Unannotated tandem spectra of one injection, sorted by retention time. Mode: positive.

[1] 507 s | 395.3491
105.068=57,133.099=49,145.101=98,159.115=100,161.129=43,187.145=50,
201.160=47,213.161=48,255.211=57,393.296=98

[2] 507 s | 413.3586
107.085=20,117.067=20,119.084=30,144.092=22,157.095=22,161.130=21,
216.182=19,241.187=21,395.366=100,396.366=28

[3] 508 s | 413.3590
135.119=14,157.099=14,159.115=27,161.130=17,177.124=15,231.178=17,
283.239=14,395.363=100,396.367=19,411.358=51

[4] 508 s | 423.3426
95.050=30,95.084=32,109.102=50,133.102=44,201.160=28,217.194=29,
219.175=62,327.264=100,328.267=29,339.265=77

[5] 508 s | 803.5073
145.098=8,149.021=14,323.234=8,337.099=8,365.136=13,413.263=100,
414.267=28,489.345=12,490.355=11,801.539=9

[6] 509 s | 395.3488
105.069=54,131.082=47,133.099=100,145.100=84,147.114=44,158.102=41,
159.117=63,275.277=35,377.317=38,393.294=39

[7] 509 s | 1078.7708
173.156=46,208.075=60,217.083=52,347.272=100,428.888=46,546.215=46,
677.473=54,782.456=46,910.638=48,1064.150=56

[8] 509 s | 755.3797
169.103=11,173.147=10,232.190=10,233.176=15,279.157=10,365.133=100,
366.139=30,510.461=10,752.066=11,752.565=15

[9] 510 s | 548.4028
117.090=15,173.151=31,269.718=17,337.100=21,338.108=12,539.911=100,
540.412=62,540.916=24,541.419=13,542.387=28

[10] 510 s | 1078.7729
106.076=40,115.112=50,117.094=55,173.152=100,209.091=42,222.139=40,
275.125=40,289.231=63,549.487=40,1064.793=48

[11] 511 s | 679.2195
283.262=6,321.716=4,337.101=52,338.105=17,365.134=100,366.136=36,
367.135=6,677.462=4

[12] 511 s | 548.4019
115.111=27,117.090=14,173.152=37,233.079=12,270.217=12,337.103=29,
539.910=100,540.413=34,540.921=20,542.388=32

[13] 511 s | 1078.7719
115.112=43,173.153=100,190.098=49,231.192=51,249.150=43,249.197=51,
261.109=45,365.139=65,506.400=49,552.394=45

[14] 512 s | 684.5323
113.029=27,133.082=34,177.114=23,187.146=22,338.099=26,339.108=43,
365.132=44,366.132=62,667.535=100,668.536=54

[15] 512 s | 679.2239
283.262=5,337.102=65,338.112=4,365.133=100,366.136=31,367.137=5,
677.461=6

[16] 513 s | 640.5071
133.086=27,173.154=22,177.107=20,325.199=47,338.099=22,365.129=38,
371.221=36,623.508=100,624.511=55,625.514=22

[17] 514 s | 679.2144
337.103=62,338.106=10,365.135=100,366.139=23

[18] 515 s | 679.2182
117.087=5,177.086=4,283.261=9,337.102=50,338.104=20,339.106=4,
365.134=100,366.139=27,367.140=6,677.478=4

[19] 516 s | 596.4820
117.090=20,133.085=34,163.074=26,309.196=15,327.198=31,341.339=27,
386.366=14,579.482=100,580.482=45,581.487=17

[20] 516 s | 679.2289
337.103=48,338.107=11,365.134=100,366.137=23,367.137=4

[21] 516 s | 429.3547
115.053=89,121.099=100,127.071=86,135.079=79,137.094=86,137.133=86,
145.103=79,148.083=79,230.161=100,398.310=86

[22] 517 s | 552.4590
133.081=15,177.110=21,253.286=11,283.172=20,284.174=13,341.336=11,
535.455=100,536.455=24,537.463=12,549.357=15

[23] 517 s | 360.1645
105.033=30,106.035=10,163.074=100,164.077=16

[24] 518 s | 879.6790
175.010=8,365.136=10,451.352=100,452.354=20,453.363=11,454.381=8,
469.363=35,470.365=13,533.377=8,877.625=7

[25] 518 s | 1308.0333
429.372=8,430.376=10,451.354=100,452.352=25,469.363=33,470.363=21,
879.720=100,880.721=43,881.723=25,882.731=7

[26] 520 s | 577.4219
117.088=30,261.107=31,269.716=29,337.101=100,338.105=26,365.135=42,
568.926=90,569.432=55,569.930=32,571.411=23

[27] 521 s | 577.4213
115.110=18,117.087=20,173.151=30,298.735=20,337.103=42,365.135=32,
366.134=22,568.933=100,569.435=56,569.936=34

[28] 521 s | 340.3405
105.033=45,161.095=15,163.073=67,217.089=11,287.725=14,338.107=100

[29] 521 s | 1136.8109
138.089=54,173.152=100,315.128=54,337.100=88,343.161=56,405.232=56,
411.350=81,522.798=60,581.443=54,1119.832=69

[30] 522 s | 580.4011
115.110=21,117.090=24,173.150=38,568.928=61,569.432=40,571.411=24,
571.910=29,577.444=65,577.945=100,578.446=55

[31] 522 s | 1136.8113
116.068=52,231.192=100,289.236=60,337.102=70,349.267=52,366.146=52,
441.204=50,500.280=48,510.448=50,1110.042=50

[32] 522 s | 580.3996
173.150=53,289.235=26,568.931=36,569.437=73,569.935=38,571.407=32,
571.911=35,577.447=100,577.948=100,578.451=55

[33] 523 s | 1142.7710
125.094=39,297.942=38,329.812=34,337.103=64,365.138=37,1137.871=61,
1138.867=46,1139.864=100,1140.801=38,1140.869=72

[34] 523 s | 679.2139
283.260=6,337.103=43,338.109=6,365.134=100,366.137=22

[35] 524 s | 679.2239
261.106=5,283.262=5,284.267=4,337.102=52,338.102=15,365.134=100,
366.135=29,367.134=6,677.560=4

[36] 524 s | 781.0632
115.107=17,163.076=15,231.192=15,255.232=22,261.112=16,337.102=24,
365.131=100,366.136=22,465.365=18,778.674=16

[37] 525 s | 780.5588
255.229=34,256.232=17,289.236=23,337.102=58,365.134=100,366.137=18,
465.368=31,772.572=17,776.617=15,778.676=33

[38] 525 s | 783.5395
117.089=14,175.128=19,233.170=16,337.100=24,365.133=100,366.138=18,
466.364=18,780.594=43,781.093=61,781.592=38

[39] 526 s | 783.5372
115.112=22,117.090=32,173.151=23,233.172=13,337.102=27,365.135=96,
366.135=20,780.591=63,781.092=100,781.594=59

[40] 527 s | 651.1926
255.230=6,261.105=8,262.111=11,307.150=8,337.102=100,338.108=19,
339.102=7,383.335=6,411.364=6,649.460=8

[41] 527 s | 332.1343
105.032=43,117.928=11,133.105=8,135.115=9,149.058=100,150.061=8,
155.064=9,234.899=8,249.885=10,293.016=10

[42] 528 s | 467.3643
105.032=62,106.039=100,133.082=65,147.112=62,163.069=65,233.068=62,
261.102=79,307.188=79,333.225=65,357.282=62

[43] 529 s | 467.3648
149.060=89,163.072=46,193.128=41,233.072=38,261.257=39,269.243=100,
283.259=57,421.352=38,423.324=41,465.359=59

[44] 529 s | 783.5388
117.091=9,173.151=9,337.103=53,338.107=18,365.134=100,366.138=16,
768.598=9,780.596=33,781.095=66,781.595=46

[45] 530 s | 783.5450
115.112=14,173.153=37,175.132=14,273.193=10,337.104=22,365.134=100,
366.136=19,780.594=84,781.099=65,781.591=47

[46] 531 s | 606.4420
115.110=18,171.136=19,261.107=25,262.111=21,267.157=24,308.241=18,
365.133=100,366.133=52,597.956=32,598.460=49

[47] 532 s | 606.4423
117.091=39,233.175=25,267.155=27,365.134=79,366.136=34,597.954=100,
598.452=77,598.954=27,599.449=30,600.930=25

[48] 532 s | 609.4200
117.088=27,173.152=17,267.153=19,423.359=79,597.957=23,598.454=21,
600.429=26,606.466=100,606.968=67,607.470=23

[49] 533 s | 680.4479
327.075=14,337.102=58,338.106=14,365.134=100,366.136=28,383.140=22,
439.202=17,495.261=9,663.453=26,664.453=13

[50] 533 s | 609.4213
115.110=11,173.153=23,231.194=9,597.955=18,598.454=22,598.956=9,
600.435=10,606.466=100,606.968=62,607.472=37

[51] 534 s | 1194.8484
173.152=34,245.137=32,365.125=100,384.995=37,497.256=31,533.443=37,
535.396=37,625.290=31,897.487=37,939.568=37

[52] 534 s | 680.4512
261.108=11,327.078=12,337.103=51,365.133=100,366.136=33,383.138=18,
439.201=23,495.264=13,663.450=29,664.456=20

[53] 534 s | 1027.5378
243.095=5,283.260=5,365.134=100,366.137=30,367.140=5,663.451=5,
664.454=8,665.446=5,685.440=12,686.435=11

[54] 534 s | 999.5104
135.002=4,337.102=100,338.105=22,365.130=10,583.472=4,663.447=4,
685.436=13,686.435=9,997.655=6

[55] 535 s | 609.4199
173.152=26,233.174=16,298.739=9,597.955=27,598.456=26,598.955=11,
600.430=10,606.468=100,606.968=85,607.470=54

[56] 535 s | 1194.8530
117.096=94,133.087=61,157.123=61,173.148=100,217.075=64,343.232=72,
478.166=64,531.399=64,609.429=64,1089.319=64

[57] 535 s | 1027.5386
365.134=100,366.137=36,367.140=5,495.266=4,497.280=4,663.444=9,
664.456=9,685.437=11,686.435=7

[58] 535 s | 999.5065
337.103=100,338.106=18,496.280=4,685.430=17,686.433=16

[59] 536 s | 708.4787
365.134=100,366.137=27,367.145=6,383.138=12,439.199=8,495.264=6,
663.453=13,664.453=5

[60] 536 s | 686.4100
261.101=79,267.150=100,295.246=64,365.137=64,373.300=67,611.407=67,
621.527=69,665.457=95,683.472=67,684.482=92

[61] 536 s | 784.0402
117.090=7,173.157=8,337.103=10,365.131=100,366.138=23,367.135=11,
780.593=31,781.093=49,781.597=38,782.093=10

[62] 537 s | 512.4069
99.045=8,142.075=9,151.112=10,175.111=14,177.087=12,193.122=24,
194.124=11,211.131=100,212.132=11,366.123=8

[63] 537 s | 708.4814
337.103=5,365.135=100,366.137=27,367.137=7,383.137=11,439.203=12,
440.211=6,495.259=7,663.452=20,664.452=7

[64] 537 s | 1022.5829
365.134=100,366.138=10,439.203=16,495.263=49,496.268=8,551.325=12,
552.326=9,663.450=29,664.455=20,685.436=11

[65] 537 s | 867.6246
99.077=46,115.076=36,115.110=38,210.119=32,337.101=100,347.280=52,
365.137=39,553.427=33,859.632=38,864.203=44

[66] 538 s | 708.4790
327.077=6,365.135=100,366.138=28,367.140=4,383.137=11,439.203=9,
440.204=5,495.265=6,663.454=17,664.458=8

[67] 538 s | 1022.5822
233.075=6,365.135=100,366.139=15,383.142=6,439.202=18,495.265=32,
496.263=14,551.330=10,663.454=28,664.456=15

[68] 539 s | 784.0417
173.152=30,231.195=24,298.735=12,347.278=13,365.135=100,366.139=25,
780.597=46,781.100=69,781.597=83,782.094=19

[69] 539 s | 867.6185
115.110=34,173.153=63,186.133=33,337.104=100,338.108=33,365.131=70,
523.341=37,525.385=34,864.615=32,864.675=33

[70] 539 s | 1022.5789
365.135=100,366.138=15,439.197=21,495.266=61,496.269=23,551.323=23,
552.330=13,663.452=32,664.456=21,685.429=16

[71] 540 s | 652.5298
233.080=6,261.109=6,337.102=100,338.107=22,339.111=10,340.114=5,
365.134=10,636.758=4

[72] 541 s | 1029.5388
283.258=5,365.134=100,366.137=27,367.134=9,685.435=11,686.441=5,
1026.839=6,1027.579=24

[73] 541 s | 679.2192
337.103=42,338.107=11,365.135=100,366.137=19,383.140=7,439.201=16,
440.203=7,495.264=6,663.453=29,664.456=12

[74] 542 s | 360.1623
105.032=34,163.074=100,164.076=14

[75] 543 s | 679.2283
327.075=8,337.103=50,338.107=21,365.135=100,366.136=21,383.140=12,
439.201=14,663.454=14,664.463=14,676.597=7

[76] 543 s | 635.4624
173.152=53,283.263=78,337.100=89,365.129=60,626.988=65,627.476=100,
627.971=81,632.506=37,633.466=43,633.539=97

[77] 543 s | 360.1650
105.033=31,163.074=100,164.079=15

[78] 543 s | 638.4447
117.090=22,173.153=35,175.132=19,337.105=25,365.137=20,626.973=37,
635.488=100,635.992=54,636.494=56,636.549=21

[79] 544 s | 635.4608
115.107=39,117.088=54,173.151=52,233.176=37,337.102=38,626.973=100,
627.481=89,627.971=60,629.448=37,633.535=51

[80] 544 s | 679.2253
283.260=8,284.265=6,337.103=48,338.108=8,365.134=100,366.136=28,
383.139=7,439.201=9

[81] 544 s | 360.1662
105.032=15,163.074=100,164.078=11

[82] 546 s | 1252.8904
149.057=66,277.917=69,310.854=66,332.126=74,372.299=74,407.375=69,
435.381=77,520.404=74,617.452=100,1220.351=71

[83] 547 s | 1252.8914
115.108=57,117.088=75,132.984=52,175.131=67,261.105=100,324.973=60,
437.349=52,440.444=65,608.491=52,1250.938=72

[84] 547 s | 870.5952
115.111=25,117.092=14,173.152=27,185.129=20,309.280=14,337.095=32,
559.393=16,867.650=100,868.157=87,868.655=63

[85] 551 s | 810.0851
117.089=13,173.153=19,227.199=18,283.260=35,284.266=18,313.267=13,
337.099=21,365.134=100,367.151=14,807.526=13

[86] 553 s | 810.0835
115.112=13,117.090=14,173.149=14,227.198=13,283.263=41,337.104=17,
365.132=100,366.140=31,466.371=12,807.492=11

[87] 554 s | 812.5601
117.090=14,157.123=12,173.151=17,283.260=17,337.104=12,365.133=48,
367.145=16,809.613=100,810.115=63,810.615=52

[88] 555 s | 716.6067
177.090=22,219.209=12,261.105=11,281.246=100,282.253=17,283.259=38,
284.273=10,365.136=12,377.197=12,715.005=10

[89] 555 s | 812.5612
115.112=12,173.152=19,231.195=14,233.173=12,337.101=30,365.135=62,
366.136=23,809.616=75,810.117=100,810.617=35

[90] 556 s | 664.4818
115.109=25,173.151=18,298.731=17,325.199=33,337.105=18,365.133=100,
366.134=21,655.997=43,661.538=19,662.497=18

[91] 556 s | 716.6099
270.218=16,281.245=100,282.246=31,283.260=62,284.260=29,295.257=23,
305.251=14,337.100=17,713.505=24,714.515=21

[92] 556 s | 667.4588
117.089=18,173.152=28,365.134=27,655.991=14,656.497=20,658.463=17,
664.508=100,665.010=93,665.513=56,665.565=19

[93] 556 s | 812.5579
115.109=18,173.154=21,175.133=14,337.103=18,365.134=51,366.138=31,
808.662=14,809.610=91,810.116=100,810.619=37

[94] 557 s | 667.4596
117.089=10,175.133=8,365.129=13,655.994=20,656.493=19,656.998=11,
664.508=87,665.009=100,665.515=58,665.572=21

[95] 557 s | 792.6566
133.087=29,175.127=41,261.211=31,269.246=100,270.253=46,283.264=35,
285.242=27,337.101=79,365.135=87,789.542=29

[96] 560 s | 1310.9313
115.076=75,155.133=100,248.162=71,309.167=71,367.340=75,369.789=82,
578.388=75,613.755=96,669.481=79,1145.371=79

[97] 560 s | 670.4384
115.110=12,173.151=8,231.192=6,309.278=6,365.138=12,658.977=11,
666.986=85,667.486=100,667.990=47,668.488=22

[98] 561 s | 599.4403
105.068=8,195.099=8,213.115=7,255.229=11,277.176=11,295.186=16,
317.170=9,365.133=21,411.358=100,412.362=37

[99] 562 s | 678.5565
255.230=9,283.260=7,337.102=41,338.105=10,365.134=100,366.137=21

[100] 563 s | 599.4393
255.232=21,256.232=11,261.106=16,267.231=15,283.264=11,295.257=13,
365.134=35,411.360=100,412.364=30,565.588=12

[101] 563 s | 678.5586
175.130=5,227.203=4,255.234=10,283.262=8,337.102=55,338.106=13,
365.133=100,366.137=22,367.143=6,676.606=8

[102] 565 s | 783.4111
233.174=7,337.103=100,338.107=21,365.135=18,366.144=9,469.321=9,
561.445=6,780.660=17,781.595=10,781.643=8

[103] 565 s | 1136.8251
123.078=7,123.116=6,175.034=6,309.276=100,310.277=30,311.289=8,
337.104=7,366.145=10,561.375=7,1077.764=7

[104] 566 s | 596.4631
125.091=12,183.100=55,184.103=12,195.098=13,277.177=38,293.173=13,
295.190=100,296.189=29,337.108=12,593.512=38

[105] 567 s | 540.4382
99.042=11,133.099=14,149.142=10,161.136=11,166.087=10,175.107=24,
193.120=36,211.131=100,212.135=26,538.430=14

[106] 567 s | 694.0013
115.108=32,117.089=55,255.229=100,365.133=54,381.110=66,382.109=39,
679.514=34,685.019=32,691.524=51,691.588=51

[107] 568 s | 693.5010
173.150=65,231.190=60,233.173=74,255.231=100,261.103=69,366.139=60,
685.028=66,685.529=62,690.500=92,691.593=77

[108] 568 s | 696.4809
115.108=16,117.089=13,173.149=31,261.107=10,355.273=11,381.106=15,
687.470=20,693.529=100,694.030=80,694.534=39

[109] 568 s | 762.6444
107.961=8,164.081=7,198.861=8,272.196=7,283.261=100,284.269=28,
301.217=7,325.213=7,365.130=11,760.531=8

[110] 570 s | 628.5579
95.084=17,205.191=12,281.244=100,308.287=18,357.332=14,375.354=15,
423.405=14,611.553=19,612.565=17,626.480=19

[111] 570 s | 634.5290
137.140=14,255.230=100,256.232=23,269.254=16,282.246=14,283.261=50,
337.102=21,433.352=16,617.538=17,632.573=14

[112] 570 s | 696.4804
115.110=7,117.090=4,173.153=12,231.192=4,685.014=5,685.516=8,
693.530=100,693.596=5,694.031=95,694.534=41

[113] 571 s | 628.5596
117.087=12,133.087=13,238.229=9,279.234=11,281.245=100,282.247=22,
295.255=11,357.332=12,610.519=11,615.545=10

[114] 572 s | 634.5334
227.202=30,255.229=100,256.232=28,267.158=13,283.262=27,337.103=15,
365.132=23,631.487=17,632.497=19,632.587=21

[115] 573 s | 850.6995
255.244=9,283.262=100,284.264=9,285.265=9,287.213=8,370.265=9,
540.406=9,847.635=14,848.630=9,848.722=13

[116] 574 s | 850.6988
115.108=19,267.156=21,283.260=100,284.264=18,337.103=14,365.134=24,
509.399=19,551.480=15,847.676=15,848.680=15

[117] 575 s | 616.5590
269.243=100,270.250=17,283.261=61,284.260=20,309.278=31,311.290=19,
312.302=15,337.102=20,546.414=15,599.549=18

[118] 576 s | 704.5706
163.076=8,233.177=4,281.244=8,309.276=9,310.280=7,311.294=9,
343.156=4,365.134=100,366.137=19,702.630=10

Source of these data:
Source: Homo sapiens
Instrument: maXis
Preparation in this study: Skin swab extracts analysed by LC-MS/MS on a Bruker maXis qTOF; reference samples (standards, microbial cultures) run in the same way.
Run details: material: skin swab
Title: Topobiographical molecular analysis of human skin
